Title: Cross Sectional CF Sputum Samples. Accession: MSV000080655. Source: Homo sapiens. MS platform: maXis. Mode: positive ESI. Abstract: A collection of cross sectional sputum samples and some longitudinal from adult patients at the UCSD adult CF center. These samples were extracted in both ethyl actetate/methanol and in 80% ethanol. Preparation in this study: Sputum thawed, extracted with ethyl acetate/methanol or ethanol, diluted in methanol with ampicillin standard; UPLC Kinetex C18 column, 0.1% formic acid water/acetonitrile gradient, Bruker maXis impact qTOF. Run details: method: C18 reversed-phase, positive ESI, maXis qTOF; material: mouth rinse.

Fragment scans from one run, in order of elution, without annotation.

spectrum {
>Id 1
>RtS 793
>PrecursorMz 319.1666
MZ | Intensity
:--- | :---
77.9273 | 507
107.0615 | 870
158.8478 | 456
182.0707 | 566
185.0846 | 701
188.1287 | 608
212.1005 | 946
213.1135 | 3049
214.1149 | 878
215.0889 | 1022
236.1066 | 845
237.1119 | 1901
238.1075 | 1808
243.1125 | 473
251.1302 | 752
261.1156 | 600
263.1120 | 464
278.1366 | 2399
279.1726 | 431
303.1407 | 1293
317.2012 | 464
319.1664 | 10000
}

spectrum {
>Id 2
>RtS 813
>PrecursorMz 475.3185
MZ | Intensity
:--- | :---
198.9907 | 1025
200.0661 | 911
230.8901 | 1389
242.9477 | 1071
272.7196 | 1093
278.9429 | 1458
309.8687 | 980
334.8041 | 1161
365.8572 | 980
375.8215 | 980
383.0975 | 1071
386.3181 | 1276
388.7993 | 865
389.9250 | 865
408.8216 | 865
412.2936 | 1504
413.2670 | 2050
419.2532 | 1526
422.7651 | 1185
445.7373 | 956
473.3181 | 10000
475.3145 | 2778
}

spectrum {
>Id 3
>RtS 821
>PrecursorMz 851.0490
MZ | Intensity
:--- | :---
189.1003 | 983
232.9337 | 1048
323.1766 | 983
356.1621 | 1070
443.7464 | 1179
473.7162 | 1442
503.1883 | 1048
527.7752 | 1005
542.4902 | 1332
632.5970 | 1026
662.7725 | 1026
663.5967 | 1070
689.6516 | 1005
746.6194 | 961
746.9943 | 983
751.6889 | 961
780.6984 | 1135
781.6874 | 1332
789.8900 | 1113
801.7449 | 1201
801.8462 | 1048
807.9957 | 10000
}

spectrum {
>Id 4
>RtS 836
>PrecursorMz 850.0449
MZ | Intensity
:--- | :---
451.9617 | 944
496.8312 | 901
523.9499 | 1180
526.1089 | 880
549.7877 | 1052
609.9043 | 1180
623.0578 | 1094
627.5914 | 880
629.8493 | 1309
664.8408 | 966
665.5535 | 944
685.0280 | 966
696.9734 | 1030
703.5674 | 1266
747.7433 | 1137
761.4056 | 1008
790.3806 | 1202
792.0526 | 1008
795.6988 | 923
807.1678 | 966
807.6988 | 987
807.9993 | 10000
}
